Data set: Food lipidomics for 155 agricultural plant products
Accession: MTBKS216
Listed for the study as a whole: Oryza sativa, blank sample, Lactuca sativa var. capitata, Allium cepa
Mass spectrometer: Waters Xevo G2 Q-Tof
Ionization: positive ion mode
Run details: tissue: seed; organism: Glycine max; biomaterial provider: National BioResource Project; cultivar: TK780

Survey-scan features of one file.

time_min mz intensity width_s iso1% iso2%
11.39 190.962 1.2e3 4 - -
11.39 157.088 6.4e2 13 - -
11.39 205.086 5.8e2 13 - -
11.40 188.954 1.6e3 6 - -
11.40 872.758 1.4e3 4 - -
11.40 1035.868 9.0e2 7 67 -
11.40 1056.952 7.4e2 7 - -
11.40 449.344 6.5e2 6 - -
11.40 413.258 5.9e2 7 - -
11.41 1056.976 1.1e3 8 48 -
11.41 1055.962 1.1e3 6 - -
11.41 873.777 9.6e2 10 - -
11.41 400.353 8.2e2 6 - -
11.41 519.294 7.9e2 6 - -
11.41 114.091 6.1e2 11 - -
11.41 201.108 5.7e2 5 - -
11.43 875.793 1.1e3 7 87 -
11.43 183.101 9.7e2 17 - -
11.44 1002.961 1.4e3 3 - -
11.44 1019.920 1.4e3 5 - -
11.44 190.953 7.1e2 5 - -
11.45 903.835 5.9e2 5 - -
11.46 279.154 1.7e3 7 - -
11.46 213.112 5.7e2 11 - -
11.47 399.345 1.3e3 8 - -
11.47 171.142 7.4e2 2 - -
11.47 981.876 7.0e2 4 - -
11.47 116.110 6.8e2 2 - -
11.47 211.132 1.1e3 6 - -
11.48 371.317 1.0e3 6 - -
11.48 1055.955 8.1e2 3 - -
11.48 990.912 7.0e2 1 - -
11.48 1017.949 1.8e3 7 70 28
11.48 450.349 8.5e2 2 - -
11.48 127.076 7.0e2 2 - -
11.48 135.099 6.4e2 2 - -
11.49 1019.875 8.3e2 5 - -
11.50 872.770 2.4e3 4 - -
11.50 171.147 1.4e3 3 - -
11.50 449.337 8.9e2 10 - -
